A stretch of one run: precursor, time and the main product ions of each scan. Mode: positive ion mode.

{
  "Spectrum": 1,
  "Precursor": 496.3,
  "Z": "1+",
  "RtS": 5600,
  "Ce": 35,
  "ms2": [[156.1, 5], [184.1, 13], [185.0, 15], [196.9, 7], [235.4, 4], [275.4, 3], [277.2, 9], [278.1, 5], [282.1, 4], [295.1, 4], [307.1, 5], [309.4, 4], [310.9, 4], [335.2, 5], [337.1, 3], [341.1, 9], [344.2, 8], [367.5, 4], [396.2, 4], [409.2, 12], [427.4, 6], [431.2, 18], [438.6, 4], [439.6, 5], [440.3, 4], [446.5, 4], [449.4, 10], [461.7, 5], [463.4, 52], [467.3, 8], [470.5, 8], [478.3, 13], [479.2, 5], [480.4, 100], [481.3, 8], [484.3, 4]]
}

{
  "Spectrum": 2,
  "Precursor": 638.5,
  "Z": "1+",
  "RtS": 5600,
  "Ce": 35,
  "ms2": [[228.4, 11], [248.2, 8], [253.3, 9], [283.5, 16], [291.2, 40], [293.1, 46], [309.3, 9], [325.3, 9], [347.1, 15], [349.5, 9], [356.6, 12], [367.3, 9], [388.5, 25], [390.3, 20], [415.1, 16], [429.1, 8], [431.4, 18], [475.2, 11], [487.3, 9], [529.2, 11], [564.3, 12], [571.3, 10], [579.4, 19], [585.3, 22], [588.6, 16], [589.4, 21], [592.4, 10], [601.8, 14], [603.0, 81], [603.7, 26], [607.4, 27], [609.8, 16], [619.5, 33], [620.4, 100], [621.4, 71], [629.7, 41]]
}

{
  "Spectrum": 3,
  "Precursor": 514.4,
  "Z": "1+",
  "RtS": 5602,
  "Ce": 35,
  "ms2": [[217.1, 6], [233.0, 5], [234.9, 6], [243.1, 4], [249.1, 5], [265.3, 5], [277.1, 12], [293.4, 15], [295.3, 31], [307.4, 10], [311.2, 24], [325.0, 10], [326.2, 8], [328.4, 8], [342.2, 4], [353.5, 6], [362.9, 6], [377.2, 5], [393.3, 5], [398.5, 6], [426.3, 5], [429.2, 9], [433.5, 6], [437.5, 5], [440.2, 7], [451.1, 10], [452.0, 9], [453.4, 5], [459.3, 6], [465.1, 100], [478.2, 15], [479.6, 6], [483.4, 11], [496.4, 99], [497.5, 26], [504.8, 19]]
}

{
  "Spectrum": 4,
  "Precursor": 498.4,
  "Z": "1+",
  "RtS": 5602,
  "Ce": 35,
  "ms2": [[150.8, 4], [184.1, 27], [185.0, 11], [186.1, 17], [265.0, 4], [275.3, 4], [293.1, 4], [294.9, 7], [296.4, 16], [297.2, 5], [323.4, 7], [325.2, 4], [327.1, 6], [329.2, 13], [333.3, 5], [337.4, 4], [340.0, 4], [341.4, 3], [414.7, 8], [419.3, 3], [431.3, 13], [433.0, 4], [434.5, 5], [435.4, 4], [438.4, 5], [440.9, 3], [444.2, 3], [449.2, 17], [450.5, 13], [452.2, 4], [462.5, 14], [463.4, 37], [467.5, 7], [471.4, 8], [480.3, 100], [481.4, 26]]
}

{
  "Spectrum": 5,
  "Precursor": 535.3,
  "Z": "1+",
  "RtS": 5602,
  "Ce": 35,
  "ms2": [[241.0, 6], [261.2, 5], [271.2, 6], [272.1, 5], [282.0, 5], [282.7, 5], [284.4, 10], [287.0, 5], [313.4, 7], [333.3, 34], [345.9, 5], [359.2, 11], [359.9, 8], [363.5, 5], [377.2, 7], [425.4, 8], [435.5, 8], [439.3, 5], [447.4, 6], [464.4, 8], [471.0, 5], [474.5, 8], [475.2, 23], [476.1, 5], [477.3, 10], [485.9, 9], [489.5, 8], [497.2, 6], [498.3, 6], [500.2, 5], [503.2, 17], [507.5, 4], [516.7, 57], [517.5, 100], [518.7, 8], [535.2, 13]]
}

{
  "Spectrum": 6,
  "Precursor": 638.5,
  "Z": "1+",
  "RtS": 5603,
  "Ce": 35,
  "ms2": [[293.4, 16], [295.2, 14], [296.4, 8], [300.4, 7], [311.4, 7], [315.3, 13], [329.5, 7], [366.3, 7], [386.3, 7], [388.4, 15], [391.2, 9], [401.0, 18], [412.9, 7], [503.3, 9], [505.5, 7], [510.4, 7], [521.3, 12], [524.2, 10], [528.4, 8], [538.2, 9], [543.3, 7], [553.6, 8], [567.6, 14], [574.2, 9], [575.4, 18], [579.6, 11], [584.9, 11], [585.6, 29], [589.4, 18], [592.7, 8], [602.8, 53], [603.4, 49], [610.0, 8], [619.4, 9], [620.5, 100], [621.5, 41]]
}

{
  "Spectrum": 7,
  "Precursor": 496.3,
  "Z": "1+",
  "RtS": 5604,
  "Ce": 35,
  "ms2": [[184.0, 40], [293.2, 3], [440.2, 1], [447.2, 1], [478.4, 100], [479.2, 1]]
}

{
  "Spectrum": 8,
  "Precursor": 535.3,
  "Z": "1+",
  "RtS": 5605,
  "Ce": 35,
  "ms2": [[152.9, 10], [284.2, 17], [309.0, 6], [319.1, 8], [328.2, 5], [328.9, 8], [333.4, 23], [343.0, 10], [347.0, 11], [349.1, 11], [351.2, 9], [354.4, 7], [357.0, 6], [359.1, 5], [361.5, 9], [362.8, 16], [379.6, 4], [395.3, 6], [405.0, 12], [417.7, 12], [421.3, 7], [432.5, 9], [445.7, 10], [447.2, 15], [461.6, 8], [473.1, 13], [475.3, 12], [477.4, 5], [489.2, 7], [492.2, 6], [498.6, 5], [499.8, 5], [516.4, 15], [517.4, 100], [519.2, 4], [520.1, 12]]
}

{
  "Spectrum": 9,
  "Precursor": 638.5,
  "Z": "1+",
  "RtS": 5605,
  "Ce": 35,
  "ms2": [[219.0, 13], [266.9, 12], [292.1, 15], [293.1, 27], [301.2, 12], [309.4, 12], [331.0, 11], [346.7, 17], [378.5, 18], [388.2, 14], [413.0, 14], [429.4, 21], [445.3, 13], [487.2, 11], [494.4, 13], [498.9, 20], [508.0, 13], [532.1, 14], [538.6, 13], [554.3, 12], [566.5, 12], [575.5, 15], [578.4, 11], [579.3, 48], [580.5, 16], [583.6, 15], [584.7, 64], [585.3, 21], [589.6, 32], [593.5, 15], [600.3, 13], [602.3, 16], [603.0, 49], [620.2, 76], [621.0, 100], [621.7, 30]]
}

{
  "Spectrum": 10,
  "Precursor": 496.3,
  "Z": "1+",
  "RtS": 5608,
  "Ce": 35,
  "ms2": [[184.0, 43], [278.1, 1], [293.1, 4], [478.3, 100]]
}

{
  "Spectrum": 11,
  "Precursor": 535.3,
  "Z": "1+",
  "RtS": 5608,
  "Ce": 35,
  "ms2": [[155.9, 7], [196.8, 15], [231.1, 8], [248.2, 6], [267.1, 6], [268.5, 14], [270.2, 12], [282.4, 17], [284.3, 8], [287.3, 11], [294.3, 8], [296.1, 18], [309.3, 16], [317.9, 8], [333.3, 19], [341.5, 6], [343.1, 8], [347.1, 15], [350.1, 7], [362.5, 6], [364.3, 7], [365.5, 7], [421.5, 7], [428.5, 13], [431.5, 14], [437.4, 6], [447.3, 6], [459.5, 7], [475.2, 7], [477.3, 8], [488.4, 13], [490.8, 12], [498.7, 6], [516.6, 56], [517.5, 100], [520.0, 7]]
}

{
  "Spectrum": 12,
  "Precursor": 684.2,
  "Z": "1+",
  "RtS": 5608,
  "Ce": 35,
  "ms2": [[207.0, 1], [221.0, 4], [251.0, 1], [267.2, 3], [271.2, 1], [275.3, 1], [281.1, 6], [291.1, 1], [292.4, 3], [293.5, 1], [294.6, 2], [295.2, 3], [325.0, 9], [341.1, 57], [349.2, 1], [353.5, 2], [355.1, 33], [358.7, 7], [371.0, 1], [401.3, 2], [429.1, 100], [445.1, 2], [489.3, 2], [556.4, 1], [602.6, 2], [625.3, 1], [634.4, 2], [647.8, 2], [665.3, 5], [666.6, 2]]
}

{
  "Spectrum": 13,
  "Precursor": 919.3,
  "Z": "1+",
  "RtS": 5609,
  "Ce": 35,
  "ms2": [[257.1, 2], [303.0, 96], [304.1, 26], [369.3, 1], [447.2, 2], [448.2, 2], [465.1, 22], [466.2, 12], [501.3, 2], [609.5, 1], [641.3, 6], [659.6, 1], [681.1, 3], [747.8, 2], [757.1, 88], [758.2, 100], [773.3, 1], [901.4, 5], [902.2, 1]]
}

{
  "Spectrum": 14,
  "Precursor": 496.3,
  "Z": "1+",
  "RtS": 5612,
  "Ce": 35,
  "ms2": [[184.1, 34], [277.4, 1], [278.1, 1], [293.2, 7], [440.3, 1], [464.9, 2], [478.3, 100]]
}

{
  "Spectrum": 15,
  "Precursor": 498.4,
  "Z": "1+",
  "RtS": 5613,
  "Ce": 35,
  "ms2": [[184.1, 12], [185.2, 3], [186.1, 4], [222.9, 3], [234.4, 5], [251.1, 4], [259.3, 6], [275.2, 3], [279.3, 6], [294.3, 3], [295.2, 6], [296.6, 5], [303.0, 3], [308.2, 3], [327.2, 7], [337.4, 5], [355.3, 9], [364.4, 3], [394.4, 7], [396.8, 2], [413.6, 2], [417.4, 6], [424.4, 2], [426.2, 4], [428.5, 3], [431.5, 3], [436.2, 2], [437.0, 4], [440.2, 2], [449.4, 5], [452.2, 6], [456.6, 4], [462.4, 6], [463.7, 7], [467.5, 2], [480.4, 100]]
}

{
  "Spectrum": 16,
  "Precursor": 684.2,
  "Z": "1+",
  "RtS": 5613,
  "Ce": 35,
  "ms2": [[206.9, 3], [221.0, 2], [251.0, 3], [267.0, 4], [281.0, 2], [291.1, 2], [293.3, 2], [295.2, 2], [325.1, 6], [341.1, 49], [355.1, 16], [358.7, 3], [429.0, 100], [467.2, 1], [489.0, 2], [616.7, 2], [649.0, 1], [651.2, 1], [665.4, 3], [666.4, 3], [667.3, 1]]
}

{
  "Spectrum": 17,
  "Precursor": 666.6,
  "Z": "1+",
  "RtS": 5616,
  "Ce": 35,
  "ms2": [[230.9, 20], [275.3, 26], [291.2, 29], [293.2, 55], [295.2, 13], [301.1, 19], [302.1, 16], [305.3, 26], [309.4, 19], [312.1, 10], [317.3, 8], [325.3, 8], [331.3, 9], [337.6, 18], [376.1, 11], [423.6, 14], [448.3, 9], [507.6, 13], [567.5, 8], [575.5, 11], [581.4, 13], [585.3, 22], [598.6, 20], [599.7, 59], [602.1, 10], [603.3, 31], [605.8, 13], [610.1, 22], [612.3, 12], [616.9, 55], [617.5, 17], [623.8, 14], [630.1, 23], [631.4, 21], [648.3, 100], [649.3, 20]]
}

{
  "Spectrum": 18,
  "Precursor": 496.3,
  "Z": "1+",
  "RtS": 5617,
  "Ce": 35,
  "ms2": [[184.0, 41], [185.1, 7], [261.0, 2], [277.2, 1], [278.1, 1], [285.1, 1], [293.2, 4], [294.1, 4], [295.2, 3], [296.4, 1], [325.2, 1], [326.9, 1], [328.2, 1], [337.4, 1], [361.4, 2], [379.0, 1], [381.2, 2], [393.1, 1], [441.6, 4], [448.3, 2], [453.3, 1], [465.4, 1], [466.2, 3], [478.4, 22], [479.4, 100], [480.4, 2]]
}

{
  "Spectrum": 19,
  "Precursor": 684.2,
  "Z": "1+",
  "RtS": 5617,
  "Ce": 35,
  "ms2": [[206.9, 1], [221.0, 3], [241.2, 1], [249.1, 1], [251.1, 1], [267.0, 3], [269.2, 1], [277.3, 1], [281.0, 5], [291.1, 2], [293.2, 2], [295.3, 2], [305.3, 1], [325.1, 11], [341.1, 51], [355.1, 17], [356.9, 1], [358.5, 4], [381.8, 1], [429.0, 100], [445.2, 3], [483.1, 3], [488.9, 1], [533.5, 1], [563.0, 1], [599.6, 1], [601.4, 1], [602.3, 2], [617.2, 1], [620.6, 3], [623.3, 1], [625.5, 2], [651.3, 1], [665.3, 4], [666.3, 4], [667.0, 2]]
}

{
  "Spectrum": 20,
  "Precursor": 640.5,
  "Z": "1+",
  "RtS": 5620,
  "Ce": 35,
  "ms2": [[205.1, 8], [249.3, 10], [277.1, 8], [283.1, 8], [293.3, 24], [313.4, 7], [317.0, 7], [331.1, 11], [332.3, 10], [333.2, 77], [335.3, 10], [369.3, 22], [371.3, 25], [372.2, 7], [387.3, 14], [388.2, 11], [389.3, 62], [390.4, 26], [406.8, 32], [407.8, 14], [467.4, 12], [468.4, 9], [505.0, 7], [531.3, 25], [533.3, 7], [569.7, 8], [571.4, 11], [581.5, 7], [604.7, 29], [605.4, 31], [608.5, 9], [611.6, 17], [612.4, 16], [621.5, 100], [622.3, 77], [623.3, 46]]
}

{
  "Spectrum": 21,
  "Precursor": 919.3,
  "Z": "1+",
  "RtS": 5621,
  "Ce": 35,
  "ms2": [[257.1, 1], [303.1, 67], [465.1, 21], [627.0, 3], [641.3, 3], [681.7, 1], [756.5, 5], [757.1, 100]]
}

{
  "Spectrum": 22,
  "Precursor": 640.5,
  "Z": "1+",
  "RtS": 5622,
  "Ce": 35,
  "ms2": [[295.3, 6], [331.2, 14], [333.2, 88], [334.2, 9], [335.5, 9], [347.1, 5], [349.2, 11], [363.2, 13], [369.3, 6], [372.3, 5], [373.6, 8], [388.2, 9], [389.4, 15], [390.3, 11], [407.4, 12], [408.3, 7], [409.3, 6], [429.9, 6], [445.3, 7], [469.3, 7], [476.4, 5], [483.4, 6], [531.5, 9], [567.1, 6], [571.5, 17], [581.5, 11], [588.0, 6], [588.9, 6], [595.6, 10], [597.3, 6], [605.4, 10], [606.2, 27], [609.4, 7], [613.6, 8], [622.8, 31], [623.5, 100]]
}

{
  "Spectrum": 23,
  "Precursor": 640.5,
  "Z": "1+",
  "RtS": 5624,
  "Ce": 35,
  "ms2": [[229.8, 10], [277.1, 16], [293.2, 22], [295.3, 12], [327.3, 11], [333.3, 78], [335.3, 13], [347.3, 15], [348.2, 10], [348.9, 12], [352.7, 11], [369.2, 30], [371.2, 22], [387.2, 28], [387.9, 28], [389.2, 93], [390.3, 28], [392.1, 11], [406.9, 52], [408.1, 11], [433.3, 12], [461.0, 11], [514.9, 11], [571.6, 11], [573.1, 24], [580.5, 11], [587.4, 18], [591.4, 16], [604.8, 62], [605.6, 23], [609.8, 11], [611.6, 25], [612.4, 15], [621.4, 90], [622.4, 100], [623.5, 24]]
}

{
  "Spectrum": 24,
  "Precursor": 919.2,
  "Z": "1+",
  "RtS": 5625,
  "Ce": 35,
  "ms2": [[303.1, 65], [465.0, 19], [611.0, 1], [627.0, 1], [641.2, 2], [757.0, 100], [757.7, 1]]
}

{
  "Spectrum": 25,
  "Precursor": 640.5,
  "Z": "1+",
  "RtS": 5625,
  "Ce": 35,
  "ms2": [[237.0, 7], [262.0, 16], [293.2, 11], [294.3, 6], [315.1, 7], [331.2, 6], [333.1, 100], [334.3, 14], [335.3, 11], [347.4, 18], [349.3, 13], [370.5, 8], [372.3, 6], [373.4, 8], [388.1, 19], [389.3, 7], [390.4, 16], [391.2, 7], [408.0, 12], [460.0, 6], [468.1, 12], [509.1, 6], [531.2, 17], [553.5, 12], [571.5, 6], [581.8, 6], [592.3, 12], [595.4, 17], [599.9, 9], [605.7, 14], [606.5, 11], [609.3, 17], [612.4, 16], [613.5, 6], [622.8, 27], [623.6, 83]]
}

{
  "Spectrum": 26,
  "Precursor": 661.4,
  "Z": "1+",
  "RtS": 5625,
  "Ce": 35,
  "ms2": [[227.2, 8], [308.4, 8], [309.3, 16], [318.3, 6], [336.7, 24], [349.3, 11], [351.2, 12], [352.8, 8], [353.7, 15], [367.3, 16], [383.3, 6], [411.3, 8], [455.9, 6], [485.4, 9], [488.2, 7], [505.5, 8], [515.6, 7], [519.4, 6], [520.5, 7], [531.2, 8], [533.6, 12], [547.3, 9], [555.3, 6], [561.2, 7], [571.2, 9], [573.4, 13], [615.5, 18], [624.6, 18], [625.5, 15], [626.7, 6], [630.3, 8], [632.4, 8], [642.5, 64], [643.5, 100], [644.3, 6], [661.6, 6]]
}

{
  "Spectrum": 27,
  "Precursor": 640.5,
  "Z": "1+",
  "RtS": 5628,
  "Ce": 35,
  "ms2": [[188.9, 7], [219.6, 7], [249.3, 7], [292.6, 9], [293.2, 20], [295.2, 20], [331.2, 30], [332.7, 8], [333.4, 61], [349.2, 9], [370.4, 12], [371.4, 16], [372.3, 19], [387.2, 22], [388.0, 13], [389.3, 59], [390.3, 34], [406.8, 25], [408.0, 14], [422.2, 7], [439.9, 7], [467.1, 19], [503.2, 7], [531.4, 21], [540.6, 8], [587.2, 30], [587.9, 11], [591.8, 7], [594.4, 8], [605.1, 100], [609.2, 9], [611.5, 17], [612.4, 18], [621.4, 78], [622.5, 58], [623.3, 27]]
}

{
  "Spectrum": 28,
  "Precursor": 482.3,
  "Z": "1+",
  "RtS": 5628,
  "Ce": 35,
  "ms2": [[176.1, 3], [193.9, 2], [204.8, 2], [216.1, 6], [219.0, 2], [224.2, 1], [239.2, 2], [293.1, 26], [300.7, 3], [327.1, 2], [333.0, 2], [336.8, 2], [363.2, 3], [369.5, 3], [392.5, 3], [395.5, 2], [408.0, 3], [415.1, 4], [421.6, 1], [422.9, 3], [433.1, 9], [436.1, 3], [437.0, 2], [441.9, 2], [445.3, 2], [447.2, 6], [451.2, 2], [465.0, 100], [465.7, 4]]
}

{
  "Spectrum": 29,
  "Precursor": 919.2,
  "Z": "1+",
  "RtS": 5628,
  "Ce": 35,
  "ms2": [[303.0, 68], [465.1, 25], [627.1, 1], [757.1, 100], [757.8, 1]]
}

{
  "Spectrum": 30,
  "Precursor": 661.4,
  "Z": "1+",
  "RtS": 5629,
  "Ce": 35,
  "ms2": [[263.4, 6], [291.2, 6], [308.4, 9], [309.3, 5], [318.2, 6], [333.3, 25], [334.3, 10], [336.3, 13], [349.3, 6], [351.3, 11], [353.4, 13], [367.2, 32], [429.5, 5], [469.4, 7], [471.4, 7], [474.5, 7], [478.3, 7], [531.6, 8], [534.0, 6], [557.4, 17], [573.7, 5], [591.2, 5], [601.4, 7], [603.5, 6], [607.6, 6], [612.2, 11], [613.4, 7], [614.5, 14], [616.4, 6], [623.4, 12], [624.4, 15], [625.4, 22], [629.5, 18], [630.3, 11], [642.5, 91], [643.4, 100]]
}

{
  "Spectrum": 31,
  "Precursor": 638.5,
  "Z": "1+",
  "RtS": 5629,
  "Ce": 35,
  "ms2": [[253.4, 10], [273.2, 8], [281.9, 7], [289.0, 7], [290.7, 7], [293.3, 28], [317.4, 12], [331.3, 21], [337.4, 16], [343.3, 7], [347.3, 12], [370.3, 9], [386.3, 7], [387.2, 10], [388.1, 14], [459.2, 8], [465.2, 7], [470.6, 7], [482.8, 9], [487.5, 8], [497.2, 7], [501.3, 7], [506.6, 8], [541.4, 8], [552.1, 12], [571.5, 14], [574.8, 13], [585.3, 27], [589.1, 11], [592.0, 10], [597.5, 9], [601.1, 8], [603.0, 47], [607.5, 28], [620.5, 100], [621.5, 50]]
}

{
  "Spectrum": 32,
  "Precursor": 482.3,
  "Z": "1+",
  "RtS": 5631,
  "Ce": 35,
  "ms2": [[145.1, 3], [167.0, 2], [175.0, 2], [185.1, 2], [226.3, 2], [234.0, 4], [259.1, 7], [261.6, 3], [271.4, 2], [273.2, 2], [274.5, 3], [275.2, 9], [283.1, 2], [293.2, 45], [312.4, 7], [313.2, 3], [323.2, 2], [357.3, 2], [364.4, 2], [368.2, 2], [379.5, 3], [387.5, 2], [397.5, 2], [400.1, 5], [407.3, 3], [415.3, 6], [424.3, 2], [433.3, 2], [436.0, 6], [438.6, 4], [447.0, 13], [451.0, 2], [463.4, 1], [464.4, 46], [465.2, 100], [468.4, 1]]
}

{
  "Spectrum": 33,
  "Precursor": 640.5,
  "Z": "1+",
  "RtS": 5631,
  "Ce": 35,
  "ms2": [[277.4, 9], [287.1, 7], [289.3, 8], [294.4, 10], [331.1, 20], [333.2, 100], [334.4, 10], [335.4, 37], [345.3, 9], [347.1, 7], [349.2, 15], [370.2, 12], [371.3, 12], [372.4, 8], [388.4, 9], [389.4, 21], [390.4, 9], [391.2, 10], [411.2, 7], [430.0, 7], [453.2, 9], [467.2, 8], [487.5, 6], [493.2, 10], [543.4, 7], [567.2, 13], [571.1, 8], [581.4, 15], [582.7, 7], [588.0, 13], [599.9, 8], [605.9, 45], [610.1, 8], [612.8, 7], [622.4, 42], [623.6, 76]]
}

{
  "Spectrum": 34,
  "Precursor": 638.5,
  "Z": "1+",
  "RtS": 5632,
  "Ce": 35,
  "ms2": [[186.9, 13], [229.2, 9], [273.1, 9], [291.3, 14], [292.0, 9], [293.2, 59], [295.4, 26], [306.2, 15], [329.5, 10], [331.1, 34], [334.8, 9], [354.2, 15], [365.9, 9], [375.4, 10], [385.2, 17], [398.2, 14], [406.1, 11], [422.3, 11], [431.5, 21], [432.6, 13], [483.6, 11], [487.3, 10], [490.2, 9], [496.5, 9], [497.9, 9], [575.2, 24], [582.4, 9], [584.9, 56], [585.8, 13], [589.4, 32], [592.5, 18], [602.2, 32], [603.2, 70], [620.4, 100], [621.3, 20], [638.3, 21]]
}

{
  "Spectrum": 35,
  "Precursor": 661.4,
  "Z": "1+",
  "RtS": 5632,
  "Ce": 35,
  "ms2": [[229.7, 7], [253.3, 5], [289.2, 5], [295.4, 6], [303.1, 5], [327.2, 11], [331.5, 7], [339.1, 7], [345.3, 7], [349.2, 10], [351.1, 10], [352.2, 12], [353.4, 9], [367.2, 25], [430.1, 8], [443.3, 5], [447.2, 7], [469.3, 6], [489.4, 9], [503.2, 10], [505.3, 5], [521.2, 7], [531.4, 6], [532.5, 10], [545.3, 8], [573.4, 10], [575.4, 7], [601.1, 8], [607.4, 13], [615.6, 7], [625.5, 10], [629.5, 8], [630.3, 6], [632.6, 8], [642.4, 47], [643.4, 100]]
}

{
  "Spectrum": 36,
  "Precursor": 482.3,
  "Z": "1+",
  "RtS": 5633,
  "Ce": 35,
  "ms2": [[173.0, 2], [179.1, 2], [188.9, 1], [190.8, 2], [215.1, 4], [216.0, 3], [217.2, 2], [238.9, 1], [252.2, 1], [257.2, 2], [260.9, 2], [275.0, 5], [275.7, 1], [281.1, 4], [293.1, 45], [310.5, 4], [311.7, 2], [320.2, 2], [334.4, 2], [345.3, 1], [347.1, 2], [350.3, 1], [366.3, 2], [394.1, 2], [410.4, 3], [412.8, 4], [423.1, 1], [434.0, 2], [436.3, 3], [441.7, 1], [447.3, 5], [451.1, 1], [453.4, 3], [463.8, 6], [465.0, 100], [467.4, 2]]
}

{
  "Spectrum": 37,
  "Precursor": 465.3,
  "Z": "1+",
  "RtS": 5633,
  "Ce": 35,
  "ms2": [[164.1, 4], [166.0, 4], [185.1, 10], [189.0, 3], [226.4, 3], [241.3, 4], [242.2, 11], [247.0, 9], [257.3, 15], [259.3, 3], [273.1, 6], [275.3, 3], [277.4, 8], [279.4, 3], [281.3, 4], [289.2, 3], [291.3, 6], [293.2, 32], [295.1, 3], [296.5, 4], [298.6, 3], [300.2, 3], [301.9, 5], [303.1, 31], [337.1, 5], [375.4, 4], [377.4, 7], [389.7, 3], [405.5, 16], [416.1, 6], [419.3, 8], [420.3, 8], [429.1, 12], [433.3, 14], [447.3, 100], [448.5, 8]]
}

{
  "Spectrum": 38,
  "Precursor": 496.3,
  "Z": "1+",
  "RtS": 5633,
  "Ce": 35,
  "ms2": [[184.0, 36], [185.0, 3], [239.1, 2], [257.2, 3], [275.1, 25], [277.1, 1], [293.2, 56], [429.4, 2], [447.2, 18], [464.5, 3], [465.2, 12], [478.3, 100], [479.3, 1]]
}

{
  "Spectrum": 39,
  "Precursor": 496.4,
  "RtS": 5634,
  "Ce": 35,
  "ms2": [[183.9, 39], [185.1, 7], [229.3, 1], [239.1, 3], [257.2, 4], [275.2, 23], [277.2, 2], [293.2, 66], [429.2, 3], [447.2, 17], [465.0, 16], [465.7, 1], [478.4, 100], [479.4, 1]]
}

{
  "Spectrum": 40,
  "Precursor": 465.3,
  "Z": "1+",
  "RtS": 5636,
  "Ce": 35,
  "ms2": [[185.1, 3], [196.9, 3], [239.4, 16], [263.2, 5], [275.1, 21], [277.2, 6], [283.3, 4], [291.3, 8], [293.2, 100], [295.4, 9], [296.4, 10], [302.9, 35], [306.3, 6], [331.2, 3], [335.4, 5], [353.1, 6], [366.3, 4], [374.3, 4], [375.1, 4], [379.2, 6], [394.5, 4], [397.7, 5], [398.4, 3], [401.1, 4], [405.4, 9], [406.5, 5], [411.4, 9], [419.3, 12], [421.2, 7], [425.2, 3], [428.9, 15], [429.5, 7], [433.9, 5], [447.2, 57], [448.4, 18], [449.0, 6]]
}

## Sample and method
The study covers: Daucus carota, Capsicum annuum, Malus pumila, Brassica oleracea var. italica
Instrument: LTQ-FT (Thermo Fisher Scientific)
Sample: organism: Solanum melongena; tissue: fruit; isolate: KDRI2022_SE62_KP006
Study: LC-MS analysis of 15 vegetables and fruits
